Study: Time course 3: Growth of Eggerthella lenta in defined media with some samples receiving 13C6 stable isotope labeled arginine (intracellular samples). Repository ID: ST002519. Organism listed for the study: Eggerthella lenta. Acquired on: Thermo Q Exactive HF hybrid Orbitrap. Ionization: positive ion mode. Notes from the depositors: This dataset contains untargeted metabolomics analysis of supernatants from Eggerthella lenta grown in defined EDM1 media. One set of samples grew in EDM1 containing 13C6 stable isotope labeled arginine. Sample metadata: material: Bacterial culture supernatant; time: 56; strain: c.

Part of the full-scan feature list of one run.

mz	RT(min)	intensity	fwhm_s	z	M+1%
456.0656	8.19	1.1e5	5	-	-
146.0271	8.19	1.1e5	4	-	-
414.1022	8.19	1.1e5	4	-	-
305.0701	8.19	9.5e4	5	-	-
125.0711	8.19	9.5e4	103	-	-
293.1184	8.19	8.5e4	3	-	-
217.1187	8.19	8.3e4	2	-	-
130.1591	8.19	7.3e4	35	-	-
183.1074	8.19	7.0e4	4	-	-
293.9438	8.19	7.0e4	7	-	-
163.0536	8.19	6.8e4	4	-	-
607.0612	8.19	5.8e4	4	-	-
132.1044	8.19	5.2e4	10	-	-
585.0789	8.19	5.0e4	3	-	-
292.0353	8.19	4.7e4	4	-	-
95.0604	8.19	4.3e4	6	-	-
180.1245	8.20	4.7e5	2	-	-
412.1016	8.20	2.6e5	4	-	-
84.0445	8.20	2.3e5	4	-	-
411.0939	8.20	1.4e5	3	-	-
112.0870	8.20	1.2e5	4	-	-
106.0863	8.20	1.1e5	18	-	-
333.1488	8.20	1.0e5	3	-	-
304.0362	8.20	8.9e4	2	-	-
197.1680	8.20	7.8e4	13	-	-
152.0474	8.20	7.6e4	45	-	-
176.1031	8.20	5.2e4	4	-	-
78.0422	8.20	5.2e4	9	-	-
159.0765	8.20	4.9e4	3	-	-
391.0202	8.20	4.6e4	4	-	-
60.0446	8.21	3.1e5	6	-	-
95.0492	8.22	2.4e5	3	-	-
208.1310	8.22	8.6e4	2	-	-
203.1138	8.23	2.3e5	4	-	-
173.0921	8.23	1.5e5	3	-	-
214.0602	8.23	1.1e5	9	-	-
215.1052	8.23	9.5e4	6	-	-
77.0373	8.23	6.3e4	15	-	-
78.0422	8.23	5.5e4	3	-	-
182.0816	8.23	4.3e4	6	-	-
89.1073	8.23	4.1e4	6	-	-
214.1450	8.24	2.9e5	10	-	-
196.2196	8.24	6.6e4	49	-	-
184.0719	8.24	6.0e4	3	-	-
209.9617	8.24	5.2e4	4	-	-
238.1238	8.25	3.2e5	8	-	-
219.9909	8.25	1.5e5	7	-	-
214.1155	8.25	1.4e5	10	-	-
241.9723	8.25	1.1e5	6	-	-
139.0503	8.25	5.3e4	24	-	-
159.0264	8.26	4.2e4	4	-	-
214.1495	8.28	2.6e5	8	-	-
161.0922	8.28	1.4e5	3	-	-
195.1228	8.28	4.4e4	18	-	-
140.9960	8.29	6.0e4	5	-	-
158.1669	8.29	5.5e4	4	-	-
60.0446	8.30	3.0e5	5	-	-
198.1768	8.30	2.4e5	6	-	-
196.1615	8.30	2.4e5	17	-	-
140.1434	8.30	1.0e5	3	-	-
239.1495	8.30	4.6e4	4	-	-
143.9591	8.31	5.5e4	60	-	-
196.1209	8.31	4.9e4	6	-	-
215.0773	8.31	4.2e4	17	-	-
119.0856	8.32	8.9e4	12	-	-
223.1505	8.32	8.0e4	3	-	-
197.9466	8.32	5.0e4	8	-	-
120.0033	8.32	3.8e4	3	-	-
180.1245	8.33	5.9e5	3	-	-
214.0346	8.33	2.5e5	8	-	-
76.0394	8.33	9.1e4	7	-	-
214.0704	8.35	3.7e5	11	-	-
214.1121	8.35	2.1e5	10	-	-
88.0757	8.35	2.0e5	7	-	-
214.0566	8.35	9.5e4	7	-	-
158.0193	8.35	6.2e4	19	-	-
175.1076	8.35	5.7e4	3	-	-
214.0458	8.35	5.4e4	9	-	-
214.0398	8.35	4.6e4	5	-	-
90.0550	8.36	4.1e5	8	-	-
198.1768	8.36	2.1e5	5	-	-
231.1028	8.36	7.9e4	53	-	-
60.0446	8.38	3.1e5	3	-	-
70.0652	8.38	2.1e5	8	-	-
159.9693	8.38	1.4e5	31	-	-
139.9633	8.38	4.5e4	35	-	-
168.9198	8.38	3.9e4	14	-	-
198.1813	8.39	1.6e5	10	-	-
214.0513	8.39	9.4e4	22	-	-
180.9896	8.39	5.0e4	21	-	-
183.9888	8.39	4.8e4	15	-	-
90.0550	8.40	4.4e5	8	-	-
214.0670	8.40	2.1e5	9	-	-
88.0757	8.40	1.8e5	4	-	-
214.1258	8.40	8.1e4	11	-	-
157.0836	8.40	5.5e4	18	-	-
218.0843	8.40	4.1e4	13	-	-
213.9675	8.40	3.8e4	11	-	-
105.0448	8.41	1.8e5	7	-	-
97.9688	8.41	1.3e5	14	-	-
223.9880	8.41	8.8e4	44	-	-
304.8942	8.41	7.0e4	11	-	-
159.0266	8.41	5.6e4	12	-	-
195.1230	8.41	5.5e4	4	-	-
164.9301	8.41	5.4e4	10	-	-
277.9104	8.41	5.0e4	12	-	-
131.9298	8.41	4.1e4	6	-	-
319.1136	8.42	1.1e5	3	-	-
107.0703	8.42	1.0e5	72	-	-
213.2074	8.42	8.3e4	9	-	-
103.9556	8.42	6.0e4	25	-	-
228.2320	8.42	4.2e4	12	-	-
100.0778	8.42	4.0e4	27	-	-
260.1510	8.42	3.9e4	10	-	-
197.1677	8.44	8.2e4	20	-	-
198.1954	8.44	7.0e4	17	-	-
199.9753	8.44	4.9e4	17	-	-
182.9616	8.44	4.0e4	31	-	-
198.1767	8.44	2.1e5	3	-	-
214.0637	8.44	1.9e5	3	-	-
214.1190	8.44	1.1e5	7	-	-
107.9668	8.44	7.3e4	10	-	-
193.9298	8.44	3.9e4	16	-	-
95.0492	8.45	2.7e5	10	-	-
97.9688	8.45	1.1e5	3	-	-
196.1560	8.45	9.7e4	31	-	-
196.1868	8.45	5.4e4	7	-	-
90.9767	8.46	9.0e4	12	-	-
172.9566	8.46	4.3e4	14	-	-
209.9458	8.47	5.0e4	17	-	-
72.0810	8.51	6.5e5	5	-	-
166.0534	8.51	3.8e5	5	1	10
214.1454	8.51	3.0e5	6	-	-
84.0443	8.51	2.3e5	3	1	12
216.0808	8.51	1.0e5	5	-	-
188.0349	8.51	6.8e4	4	-	-
196.2215	8.52	6.1e4	6	-	-
218.1250	8.53	4.2e5	3	-	-
225.1482	8.53	3.4e5	3	-	-
224.1454	8.53	1.7e5	2	-	-
102.1278	8.53	1.6e5	27	-	-
268.9832	8.53	1.0e5	2	-	-
101.0710	8.53	8.0e4	6	-	-
192.0437	8.53	7.1e4	3	-	-
219.0480	8.53	6.0e4	79	-	-
87.0917	8.54	5.7e5	6	-	-
191.0406	8.54	2.3e5	4	-	-
214.9724	8.54	1.7e5	15	-	-
213.2124	8.54	1.5e5	15	-	-
242.0227	8.54	1.0e5	3	-	-
140.9959	8.54	7.1e4	17	-	-
214.0468	8.54	7.0e4	5	-	-
214.1292	8.54	6.9e4	7	-	-
562.3441	8.54	4.7e4	13	2	60
215.0351	8.55	4.2e4	25	-	-
88.0757	8.56	1.8e5	5	-	-
196.1559	8.56	7.2e4	7	-	-
90.0550	8.57	4.3e5	20	-	-
95.0492	8.57	2.6e5	7	-	-
70.0652	8.57	2.1e5	8	-	-
251.1751	8.57	1.5e5	5	-	-
159.1210	8.57	5.2e4	67	-	-
84.0445	8.58	5.9e5	6	-	-
175.1191	8.58	3.8e5	5	-	-
222.1712	8.58	2.3e5	3	-	-
170.0619	8.58	2.3e5	3	-	-
185.0328	8.58	9.9e4	2	-	-
149.0835	8.58	7.8e4	6	-	-
113.1073	8.58	6.9e4	26	-	-
152.0319	8.58	6.8e4	3	-	-
268.1402	8.58	6.2e4	5	-	-
195.1224	8.58	6.2e4	4	-	-
362.9886	8.58	5.1e4	3	-	-
250.1777	8.58	5.1e4	14	-	-
151.0479	8.58	4.1e4	6	-	-
265.0121	8.59	4.8e5	4	-	-
214.1089	8.59	4.0e5	4	-	-
133.0973	8.59	2.3e5	4	-	-
196.1803	8.59	2.0e5	8	-	-
346.0095	8.59	1.9e5	4	-	-
105.0448	8.59	1.8e5	32	-	-
205.9746	8.59	1.6e5	7	-	-
370.0544	8.59	1.6e5	3	-	-
369.0467	8.59	1.0e5	4	-	-
392.0369	8.59	9.7e4	3	-	-
264.0047	8.59	9.6e4	4	-	-
156.0769	8.59	9.5e4	4	-	-
200.9964	8.59	9.2e4	7	-	-
372.0553	8.59	7.4e4	3	-	-
182.0926	8.59	7.0e4	4	-	-
473.0343	8.59	6.0e4	3	-	-
529.0168	8.59	6.0e4	3	-	-
550.9983	8.59	5.4e4	3	-	-
158.0348	8.59	5.3e4	13	-	-
391.0286	8.59	5.0e4	4	-	-
107.0469	8.59	4.9e4	3	-	-
406.9525	8.59	4.0e4	4	-	-
176.1032	8.61	4.1e5	4	-	-
286.9937	8.61	2.8e5	5	-	-
159.0765	8.61	2.1e5	4	-	-
